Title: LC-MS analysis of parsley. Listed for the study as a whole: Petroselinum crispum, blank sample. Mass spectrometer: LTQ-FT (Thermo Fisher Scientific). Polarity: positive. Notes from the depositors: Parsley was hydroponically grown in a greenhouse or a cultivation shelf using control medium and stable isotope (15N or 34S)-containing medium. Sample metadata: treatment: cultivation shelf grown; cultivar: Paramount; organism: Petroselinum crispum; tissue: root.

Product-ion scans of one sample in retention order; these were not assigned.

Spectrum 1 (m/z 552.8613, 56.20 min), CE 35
(308.2020,10)
(341.8505,9)
(405.3784,12)
(414.3197,12)
(423.2517,14)
(433.3919,7)
(444.3807,44)
(445.3766,8)
(462.4522,32)
(469.7816,14)
(470.4144,8)
(478.7200,74)
(479.5322,42)
(487.8763,65)
(488.7651,10)
(492.4016,63)
(493.4089,15)
(506.0524,17)
(534.2643,23)
(535.2619,26)
(536.4782,12)
(543.3851,100)

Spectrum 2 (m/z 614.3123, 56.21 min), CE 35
(308.1246,5)
(309.0823,4)
(426.3024,7)
(435.2020,8)
(449.4138,12)
(453.2610,11)
(467.2034,41)
(484.1906,7)
(485.1121,24)
(523.3959,7)
(535.0657,7)
(538.0746,13)
(539.3976,10)
(563.6420,5)
(564.3527,43)
(570.9897,4)
(578.2501,5)
(581.7226,13)
(582.4700,8)
(595.2205,45)
(596.3961,100)
(598.7575,5)

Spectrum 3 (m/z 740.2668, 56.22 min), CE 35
(341.1996,20)
(342.2565,6)
(433.3621,9)
(575.3418,6)
(576.2902,8)
(593.3078,45)
(594.3938,26)
(611.3907,68)
(612.3317,32)
(647.3489,4)
(665.2974,12)
(666.4420,13)
(704.4582,4)
(705.5204,9)
(722.3752,100)
(723.3786,77)

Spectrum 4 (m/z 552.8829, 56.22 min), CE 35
(405.3159,14)
(406.3716,17)
(423.4205,16)
(444.4012,26)
(450.3157,21)
(462.2390,23)
(469.7384,13)
(470.4242,28)
(478.7224,71)
(479.4753,67)
(487.9050,50)
(488.8640,12)
(491.9169,14)
(492.5311,33)
(505.8064,15)
(514.9171,19)
(515.8986,12)
(520.5316,14)
(521.5102,10)
(534.2413,33)
(535.2770,41)
(543.4426,100)

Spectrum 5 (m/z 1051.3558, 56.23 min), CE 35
(379.3424,19)
(452.2502,16)
(512.4326,17)
(519.4517,16)
(621.4481,17)
(669.5716,34)
(700.0653,16)
(703.5544,41)
(705.5228,35)
(731.8693,42)
(818.5516,18)
(851.5135,21)
(865.5852,25)
(887.7554,32)
(889.6969,43)
(921.3733,21)
(922.4558,19)
(956.4104,60)
(1005.3063,20)
(1014.5630,51)
(1015.1993,17)
(1032.9716,100)

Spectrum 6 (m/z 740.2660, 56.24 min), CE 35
(308.0871,5)
(341.2365,10)
(433.3523,9)
(557.3117,5)
(575.3630,10)
(593.3170,35)
(611.3311,42)
(665.4120,9)
(704.3918,6)
(722.3185,100)

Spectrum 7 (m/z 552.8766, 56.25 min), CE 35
(275.2374,8)
(308.1772,11)
(363.3826,7)
(423.3484,9)
(436.3099,7)
(444.4047,20)
(445.1200,9)
(450.4742,13)
(461.2504,7)
(462.3112,16)
(469.7961,24)
(470.8015,12)
(478.9157,99)
(487.9080,46)
(492.4665,24)
(506.0784,14)
(515.0267,13)
(534.3692,32)
(535.5144,35)
(536.3937,9)
(543.3627,100)
(544.4160,7)

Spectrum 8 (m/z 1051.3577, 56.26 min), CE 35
(367.4237,20)
(467.4251,23)
(571.4216,37)
(630.9717,13)
(650.0226,9)
(681.8990,31)
(742.5650,11)
(748.4679,14)
(780.5991,13)
(819.4099,12)
(827.1831,20)
(837.8450,35)
(871.4100,42)
(903.4771,22)
(942.9490,28)
(945.2528,12)
(965.9105,14)
(1021.7748,19)
(1027.3535,55)
(1032.6167,100)
(1033.7484,42)
(1035.5802,34)

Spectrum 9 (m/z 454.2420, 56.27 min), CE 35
(290.2292,14)
(300.2538,6)
(307.2402,4)
(318.2446,33)
(353.0907,15)
(379.6954,5)
(418.3754,5)
(435.4444,24)
(436.3062,100)
(437.2588,9)
(438.0355,5)

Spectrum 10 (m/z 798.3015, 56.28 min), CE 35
(259.2437,6)
(489.3096,4)
(491.4873,4)
(507.3165,5)
(548.3952,5)
(566.5213,6)
(576.4042,18)
(594.2683,23)
(633.4531,8)
(634.3362,6)
(651.4491,100)
(669.2469,76)
(705.3619,7)
(723.4407,16)
(762.4330,16)
(779.7297,21)
(780.4061,100)

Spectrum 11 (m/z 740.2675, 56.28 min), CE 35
(308.1293,7)
(341.2199,8)
(432.5150,5)
(433.3880,8)
(490.2123,5)
(557.3706,8)
(575.3779,22)
(593.3763,39)
(611.3754,31)
(647.2870,6)
(665.5861,6)
(704.3018,11)
(722.3235,100)

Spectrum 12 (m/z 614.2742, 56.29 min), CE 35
(289.2523,10)
(307.2023,7)
(381.7004,6)
(434.9361,8)
(436.3679,7)
(449.3620,18)
(451.2877,6)
(453.3825,8)
(466.7365,17)
(467.4841,63)
(484.3121,9)
(485.2537,14)
(492.1208,5)
(539.3770,14)
(562.8025,11)
(563.5413,11)
(564.4055,40)
(578.3956,11)
(582.2007,19)
(586.3400,6)
(595.2999,58)
(596.3497,100)

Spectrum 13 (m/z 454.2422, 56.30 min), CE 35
(217.1265,5)
(290.2317,14)
(300.2593,7)
(318.3043,31)
(353.1023,13)
(435.4379,29)
(436.3151,100)
(437.4531,14)

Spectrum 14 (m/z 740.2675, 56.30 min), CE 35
(308.1077,10)
(341.2661,9)
(433.2519,14)
(434.3234,6)
(490.2521,8)
(508.2068,7)
(557.3372,11)
(558.3278,7)
(575.2812,24)
(576.4620,17)
(592.7255,5)
(593.3306,46)
(594.3780,24)
(611.2795,50)
(612.2686,28)
(622.4319,5)
(647.3420,9)
(665.4338,8)
(704.3256,9)
(705.2435,8)
(722.3123,100)
(723.4414,90)

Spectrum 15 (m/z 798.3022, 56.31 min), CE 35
(259.2707,11)
(275.1938,4)
(343.1392,5)
(489.3425,5)
(548.4653,4)
(566.3578,8)
(576.3138,15)
(594.3495,16)
(633.3925,7)
(634.4605,6)
(650.6462,9)
(651.3459,100)
(668.3444,7)
(669.3538,62)
(705.2120,5)
(722.8684,5)
(723.4752,12)
(762.5067,13)
(779.9263,31)
(780.5421,90)

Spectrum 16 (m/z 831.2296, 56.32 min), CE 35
(271.0505,100)
(313.2101,5)
(367.1641,5)
(519.2332,69)
(565.2433,7)
(583.3538,20)
(669.3328,8)
(683.3162,6)
(701.3976,11)
(812.3608,19)
(813.3410,17)

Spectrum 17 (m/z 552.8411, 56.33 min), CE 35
(275.2148,11)
(341.9807,21)
(358.6507,8)
(414.4289,13)
(423.3542,9)
(441.2412,13)
(444.3979,7)
(467.4629,6)
(469.9838,22)
(478.8824,99)
(479.8794,8)
(487.9718,56)
(488.8762,9)
(491.8519,8)
(492.5359,12)
(505.9735,9)
(507.1146,6)
(515.1324,14)
(534.2586,27)
(535.1616,27)
(536.4707,6)
(543.5120,100)

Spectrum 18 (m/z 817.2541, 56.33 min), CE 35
(519.2419,4)
(669.3133,34)
(670.3040,12)
(686.3909,5)
(687.3166,24)
(688.2582,6)
(741.2139,5)
(780.5123,5)
(798.3923,88)
(799.3796,100)

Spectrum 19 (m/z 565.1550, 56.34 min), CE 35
(271.1014,100)
(433.1819,44)
(435.2957,6)
(504.4197,7)
(546.4603,8)
(547.4442,24)

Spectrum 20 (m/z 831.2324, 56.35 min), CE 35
(271.0577,100)
(313.1585,7)
(501.2753,6)
(519.1613,69)
(565.1682,11)
(583.2717,30)
(669.3062,5)
(683.2005,7)
(684.2996,4)
(701.2286,16)
(702.4517,7)
(812.4678,16)
(813.3109,18)

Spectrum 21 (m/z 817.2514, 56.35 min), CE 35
(519.2125,4)
(594.3286,5)
(669.2012,24)
(670.4630,9)
(687.3522,21)
(688.3542,10)
(741.2070,4)
(780.1927,7)
(798.4382,100)
(799.4177,88)

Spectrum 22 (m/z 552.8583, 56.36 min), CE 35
(260.1334,11)
(342.0035,17)
(405.4767,13)
(406.2280,13)
(423.3267,10)
(441.9783,11)
(444.3679,9)
(450.4948,12)
(469.7375,24)
(470.3465,9)
(478.9109,100)
(479.8692,23)
(487.7344,50)
(488.4855,29)
(492.5496,18)
(508.2484,9)
(514.9261,13)
(515.8718,9)
(534.2177,12)
(534.8851,12)
(535.5296,27)
(543.4225,92)

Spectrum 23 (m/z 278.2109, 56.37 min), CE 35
(80.0340,5)
(83.9572,5)
(136.0695,6)
(149.1036,16)
(152.1519,8)
(166.1521,5)
(179.2145,7)
(182.0130,9)
(195.1548,22)
(201.0019,10)
(218.2290,9)
(219.2462,7)
(222.2041,8)
(226.0764,4)
(232.0262,30)
(236.9015,74)
(250.2891,12)
(254.9742,13)
(260.1909,100)
(261.1168,37)
(269.1815,8)
(269.8727,4)

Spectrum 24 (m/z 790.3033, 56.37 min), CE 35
(584.2989,7)
(607.4938,4)
(611.5358,4)
(625.4368,6)
(643.3436,31)
(715.4691,6)
(722.6163,5)
(740.3396,17)
(754.3378,25)
(771.7646,11)
(772.4286,100)

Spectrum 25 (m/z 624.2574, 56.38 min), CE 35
(228.1641,4)
(233.0962,7)
(273.1768,6)
(274.2054,13)
(296.2777,4)
(308.2886,7)
(316.2609,5)
(399.3915,11)
(402.2000,10)
(417.3088,6)
(459.3044,11)
(471.3749,11)
(477.4017,23)
(494.6783,11)
(495.5151,4)
(531.2896,12)
(546.3959,8)
(549.3495,10)
(562.4411,5)
(578.3618,8)
(588.4689,4)
(606.3094,100)

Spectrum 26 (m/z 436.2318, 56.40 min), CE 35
(308.2496,13)
(320.1483,5)
(335.2636,4)
(353.0245,100)
(362.6742,45)
(363.3400,12)
(371.7901,34)
(398.8527,16)
(407.1401,11)
(417.2924,21)
(418.3332,15)
(427.0997,10)

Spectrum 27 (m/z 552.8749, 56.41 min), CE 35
(275.2633,8)
(341.9210,17)
(405.2871,11)
(423.4484,19)
(432.3810,7)
(450.2030,7)
(451.2126,8)
(469.6681,17)
(470.3965,9)
(478.9620,100)
(479.7889,26)
(487.8743,72)
(488.8760,9)
(492.3713,15)
(493.4370,9)
(505.9996,22)
(514.9551,13)
(534.3309,38)
(535.4030,30)
(536.6052,8)
(543.2781,76)
(544.0278,40)

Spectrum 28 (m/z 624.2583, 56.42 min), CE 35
(233.1008,5)
(273.1554,6)
(274.1269,9)
(300.2540,5)
(314.3259,5)
(398.7991,5)
(399.4605,9)
(402.3387,9)
(417.2740,6)
(459.2310,17)
(471.3390,8)
(477.3166,29)
(495.1948,6)
(531.3917,9)
(546.2784,6)
(549.4387,7)
(562.4420,4)
(578.0700,4)
(579.1316,6)
(588.2232,6)
(606.3171,100)

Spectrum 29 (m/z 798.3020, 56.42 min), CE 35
(275.2844,10)
(343.2832,16)
(377.2411,6)
(489.2710,10)
(507.2987,13)
(508.2313,6)
(548.3669,5)
(576.3502,12)
(577.3424,6)
(594.2865,5)
(633.3051,16)
(634.4012,21)
(635.3386,8)
(651.3527,100)
(652.3600,79)
(669.2840,39)
(670.3909,20)
(723.4092,7)
(762.4792,15)
(763.4568,15)
(780.3988,78)
(781.3945,50)

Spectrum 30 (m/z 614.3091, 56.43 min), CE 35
(289.2910,10)
(307.0987,11)
(339.4205,7)
(424.4966,9)
(435.3831,24)
(467.1074,74)
(469.3879,16)
(485.2713,24)
(531.5549,10)
(539.3195,26)
(541.1608,7)
(563.4376,11)
(564.4680,61)
(568.6285,7)
(578.3771,12)
(581.3458,12)
(582.5287,17)
(590.7248,9)
(595.4777,94)
(596.4547,100)
(597.8249,7)
(604.5937,7)

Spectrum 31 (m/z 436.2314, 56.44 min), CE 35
(308.2467,10)
(335.1867,6)
(353.0706,100)
(362.8121,44)
(371.8145,27)
(398.8746,14)
(407.0335,9)
(417.2863,12)
(418.3115,11)
(427.1649,8)

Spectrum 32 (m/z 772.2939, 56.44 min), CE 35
(447.2958,6)
(465.2344,7)
(525.3637,6)
(589.2173,6)
(607.3146,12)
(608.3284,18)
(625.2920,18)
(626.3268,8)
(643.2637,19)
(644.3450,12)
(697.4072,10)
(698.4703,7)
(718.3040,12)
(719.3328,19)
(722.2418,8)
(723.3425,6)
(736.2682,41)
(737.2697,58)
(740.4752,7)
(741.4488,7)
(754.3105,59)
(755.3027,100)

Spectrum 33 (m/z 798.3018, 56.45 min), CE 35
(274.0647,5)
(275.2238,7)
(343.1306,12)
(472.1962,4)
(489.2900,10)
(507.3121,8)
(576.3098,7)
(633.3763,11)
(634.3430,14)
(651.3570,100)
(652.4705,27)
(669.2875,25)
(670.3049,6)
(723.3076,5)
(762.4354,18)
(763.4977,5)
(780.3687,70)
(781.4669,23)

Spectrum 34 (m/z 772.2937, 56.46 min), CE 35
(447.2908,5)
(465.2651,5)
(525.1848,5)
(590.3054,6)
(593.3117,5)
(594.2072,7)
(607.3245,11)
(608.3967,14)
(625.4229,12)
(626.4355,11)
(643.3815,13)
(644.2890,19)
(718.2955,11)
(719.2354,19)
(722.4147,6)
(723.4171,12)
(736.3342,27)
(737.2755,70)
(740.2853,5)
(741.3285,8)
(754.2775,36)
(755.3032,100)

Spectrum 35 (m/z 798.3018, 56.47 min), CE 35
(275.1152,8)
(343.2192,14)
(344.2246,8)
(490.2285,9)
(491.2847,8)
(507.3481,7)
(508.3706,10)
(577.3679,11)
(578.3755,8)
(634.4346,15)
(635.4018,20)
(636.4013,11)
(651.5284,24)
(652.3912,100)
(653.3801,81)
(670.3670,27)
(671.3848,20)
(763.3397,18)
(764.3928,15)
(780.7387,9)
(781.3930,71)
(782.3572,63)

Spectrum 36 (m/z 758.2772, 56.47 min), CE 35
(593.3984,6)
(610.3185,12)
(611.3907,46)
(628.3369,7)
(629.4095,12)
(722.2739,24)
(740.1935,100)

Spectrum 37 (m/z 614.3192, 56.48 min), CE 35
(267.0396,6)
(340.9706,4)
(434.8364,7)
(449.2421,6)
(467.2668,58)
(472.4170,5)
(485.2757,23)
(499.1771,5)
(521.3228,5)
(539.3365,16)
(564.2531,26)
(582.4852,17)
(595.4824,30)
(596.3491,100)
(597.4175,8)
(599.2408,5)

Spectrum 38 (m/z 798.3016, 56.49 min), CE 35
(274.1349,5)
(275.1885,6)
(343.1779,12)
(344.2660,5)
(489.3561,6)
(490.3246,8)
(507.2656,6)
(508.3414,9)
(577.3085,7)
(634.3659,16)
(635.3863,17)
(636.4708,5)
(651.5244,23)
(652.3976,100)
(653.3922,42)
(669.3821,5)
(670.3459,22)
(671.3911,10)
(763.4003,21)
(764.4677,9)
(781.3297,85)
(782.3581,32)

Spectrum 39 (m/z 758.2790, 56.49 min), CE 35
(593.3803,4)
(610.5617,12)
(611.4712,52)
(628.2466,10)
(629.3984,14)
(721.9443,6)
(722.5513,19)
(740.2763,100)

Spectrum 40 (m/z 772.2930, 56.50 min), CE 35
(591.3444,4)
(609.4063,4)
(627.3805,14)
(645.4024,7)
(699.4058,4)
(719.4214,4)
(720.3709,11)
(737.2421,11)
(738.2856,17)
(755.4199,26)
(756.3535,100)

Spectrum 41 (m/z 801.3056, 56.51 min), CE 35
(274.0989,5)
(275.2427,5)
(343.2249,11)
(344.1746,6)
(491.3757,8)
(509.2499,8)
(578.1046,6)
(634.6262,5)
(635.4146,12)
(636.3498,16)
(637.4922,5)
(651.3205,7)
(652.5654,25)
(653.3844,100)
(654.4708,44)
(670.8210,13)
(671.4689,20)
(672.4518,5)
(764.3759,22)
(765.4355,11)
(782.3528,79)
(783.4384,37)

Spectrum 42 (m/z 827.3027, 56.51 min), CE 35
(271.0859,19)
(436.1150,18)
(488.7839,21)
(533.1511,12)
(579.5843,18)
(665.6049,11)
(679.2547,17)
(689.8275,13)
(697.3772,24)
(698.3065,54)
(748.7867,27)
(752.0104,24)
(753.4872,16)
(764.6992,12)
(765.6404,10)
(772.5392,12)
(778.0114,18)
(782.0124,14)
(796.7036,19)
(805.6616,12)
(809.1155,100)
(809.8526,29)

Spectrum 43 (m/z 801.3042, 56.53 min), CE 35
(274.1798,4)
(275.2534,4)
(343.2041,10)
(344.1548,4)
(491.3367,8)
(509.2525,7)
(578.3727,9)
(634.5731,4)
(635.4167,16)
(636.3984,15)
(651.4294,7)
(652.5568,22)
(653.4033,100)
(654.3475,23)
(670.5204,5)
(671.3563,22)
(672.4409,6)
(764.4024,19)
(765.3746,6)
(782.3904,83)
(783.4749,18)

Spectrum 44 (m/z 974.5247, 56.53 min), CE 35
(373.2530,8)
(412.9780,10)
(434.4805,10)
(677.3502,13)
(703.5957,8)
(741.0929,8)
(769.3431,10)
(773.6991,10)
(781.4235,10)
(791.5931,9)
(826.4420,20)
(827.3643,78)
(844.3676,21)
(845.3581,75)
(856.5703,8)
(876.2443,11)
(876.9082,7)
(881.3257,10)
(882.0119,10)
(899.1784,11)
(948.7236,10)
(956.4236,100)

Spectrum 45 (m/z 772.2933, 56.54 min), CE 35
(591.3865,8)
(609.4516,4)
(627.3787,17)
(645.3247,5)
(699.3380,7)
(720.3478,9)
(737.3775,10)
(738.4101,16)
(755.4673,18)
(756.3802,100)

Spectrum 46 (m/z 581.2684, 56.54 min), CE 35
(334.3246,5)
(372.2680,4)
(409.1297,17)
(410.3039,4)
(427.1880,36)
(428.3547,7)
(435.2913,25)
(452.3279,6)
(453.2505,13)
(507.3690,6)
(536.4620,10)
(537.4374,5)
(546.2043,5)
(564.2525,100)
(565.4551,13)

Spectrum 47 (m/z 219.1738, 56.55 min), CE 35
(191.0521,5)
(203.1064,100)

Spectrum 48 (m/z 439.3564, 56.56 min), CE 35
(135.1464,4)
(189.2279,5)
(191.1053,100)
(201.2338,12)
(203.1410,34)
(205.2186,8)
(217.2048,12)
(231.2244,5)
(245.2274,8)
(247.0757,6)
(249.1729,10)
(393.4764,21)
(421.2398,13)
(430.4510,5)

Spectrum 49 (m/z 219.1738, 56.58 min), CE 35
(191.0935,4)
(203.1207,100)

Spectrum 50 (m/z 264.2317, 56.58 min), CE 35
(135.0852,5)
(219.1652,100)

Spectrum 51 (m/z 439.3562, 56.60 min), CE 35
(135.0432,5)
(189.1029,4)
(191.2366,100)
(201.1459,8)
(203.1985,32)
(205.2138,9)
(217.2591,11)
(231.2800,5)
(245.2642,5)
(247.2240,6)
(249.1307,12)
(393.3957,25)
(421.1921,12)

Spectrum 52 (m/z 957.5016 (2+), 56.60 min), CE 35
(418.4064,47)
(485.5103,33)
(682.8347,22)
(723.2169,28)
(761.7484,24)
(777.1752,27)
(811.3204,21)
(826.3102,42)
(831.4597,27)
(871.1315,51)
(882.7615,31)
(889.7387,72)
(891.3702,47)
(912.7920,25)
(925.2989,30)
(935.3359,56)
(939.5589,100)
(990.4023,32)
(1052.0514,51)
(1200.9470,26)
(1229.9812,49)
(1238.7664,39)

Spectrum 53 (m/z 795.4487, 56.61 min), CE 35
(255.7341,6)
(321.3796,8)
(345.4054,7)
(393.3126,8)
(402.2924,9)
(462.2792,8)
(571.8414,13)
(617.0797,11)
(648.4938,15)
(664.6879,9)
(665.6071,11)
(666.4887,38)
(692.4972,8)
(719.2467,15)
(720.2971,100)
(723.0628,10)
(735.5146,9)
(749.2774,10)
(751.2999,20)
(763.4992,13)
(767.0097,7)
(777.3559,35)

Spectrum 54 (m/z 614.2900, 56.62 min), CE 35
(308.2191,7)
(365.2842,11)
(382.4653,6)
(404.3353,5)
(424.9324,6)
(435.2341,15)
(451.2790,9)
(467.3345,53)
(471.3256,8)
(484.5523,6)
(485.3187,28)
(539.1369,9)
(539.7513,10)
(546.4106,8)
(558.7056,6)
(564.3385,37)
(578.3469,11)
(585.3827,6)
(595.4757,33)
(596.3559,100)
(597.2571,16)
(599.2798,11)

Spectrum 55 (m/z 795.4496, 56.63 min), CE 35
(346.2293,12)
(488.3569,6)
(493.5901,6)
(525.3669,6)
(617.2648,6)
(617.8924,5)
(622.3472,12)
(630.5343,8)
(666.3615,53)
(678.9521,8)
(692.3106,32)
(705.2618,4)
(719.2235,12)
(719.8259,19)
(720.4857,100)
(749.5782,10)
(751.4019,9)
(757.7365,9)
(759.3378,10)
(777.2908,65)
(777.9583,5)
(783.3498,8)

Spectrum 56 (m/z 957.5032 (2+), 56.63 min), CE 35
(324.3810,24)
(556.8530,33)
(560.4984,30)
(572.4672,40)
(592.9346,35)
(612.6354,33)
(618.5503,25)
(649.4089,38)
(759.5016,28)
(806.9918,30)
(808.6663,44)
(810.1363,73)
(828.2211,49)
(921.5422,82)
(925.5955,74)
(927.6838,40)
(932.9114,56)
(939.5007,100)
(976.5935,27)
(1025.2621,56)
(1033.3616,85)
(1052.1394,64)

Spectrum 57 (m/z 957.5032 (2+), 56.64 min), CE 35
(516.2623,19)
(528.3980,10)
(608.3613,5)
(677.7253,6)
(700.2628,17)
(728.2365,5)
(766.8967,9)
(816.7502,8)
(819.3940,7)
(826.5203,8)
(829.0651,7)
(872.2900,10)
(883.2187,15)
(913.9349,10)
(920.8611,52)
(921.4677,5)
(940.0942,100)
(941.1386,17)
(1043.8772,19)
(1538.5505,11)

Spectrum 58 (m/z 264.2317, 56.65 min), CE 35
(135.0063,6)
(219.1800,100)
(246.2063,5)

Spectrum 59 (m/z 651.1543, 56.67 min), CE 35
(271.1039,100)
(519.1502,62)
(565.1680,5)
(633.3303,7)

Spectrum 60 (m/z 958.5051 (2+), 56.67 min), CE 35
(334.3951,39)
(424.2124,33)
(437.3879,24)
(472.0862,18)
(588.4141,14)
(592.5049,15)
(603.2073,15)
(646.4620,42)
(651.8303,15)
(722.3221,19)
(734.1678,14)
(768.0716,19)
(834.2854,44)
(854.3898,32)
(867.9564,30)
(893.5867,18)
(895.2622,23)
(903.9524,48)
(918.6878,54)
(940.4600,100)
(1148.9307,40)
(1204.3975,19)

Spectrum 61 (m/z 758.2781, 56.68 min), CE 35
(526.3388,5)
(565.4485,5)
(593.3297,18)
(594.4105,11)
(611.3563,88)
(612.4186,61)
(629.3251,29)
(630.2736,15)
(722.3477,48)
(723.4517,46)
(740.3052,92)
(741.3569,100)

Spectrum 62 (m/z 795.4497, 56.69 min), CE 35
(376.1212,6)
(402.0486,7)
(425.9406,7)
(489.5744,7)
(506.2799,7)
(574.1064,9)
(574.7294,6)
(585.7941,5)
(592.3077,9)
(631.4752,5)
(649.3665,100)
(650.5439,11)
(667.3806,90)
(680.0576,5)
(690.2097,7)
(693.2808,25)
(703.4574,10)
(721.3519,42)
(751.8076,11)
(752.7715,10)
(777.8054,7)
(778.5181,23)

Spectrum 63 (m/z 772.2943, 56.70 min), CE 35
(271.1826,8)
(272.1734,5)
(447.2036,6)
(465.1405,6)
(589.3879,11)
(593.5652,4)
(607.3437,15)
(611.3616,4)
(625.3207,23)
(642.7637,5)
(643.3969,28)
(686.2087,4)
(697.4191,11)
(718.3024,19)
(722.2297,13)
(736.2886,72)
(740.3134,33)
(754.3161,100)
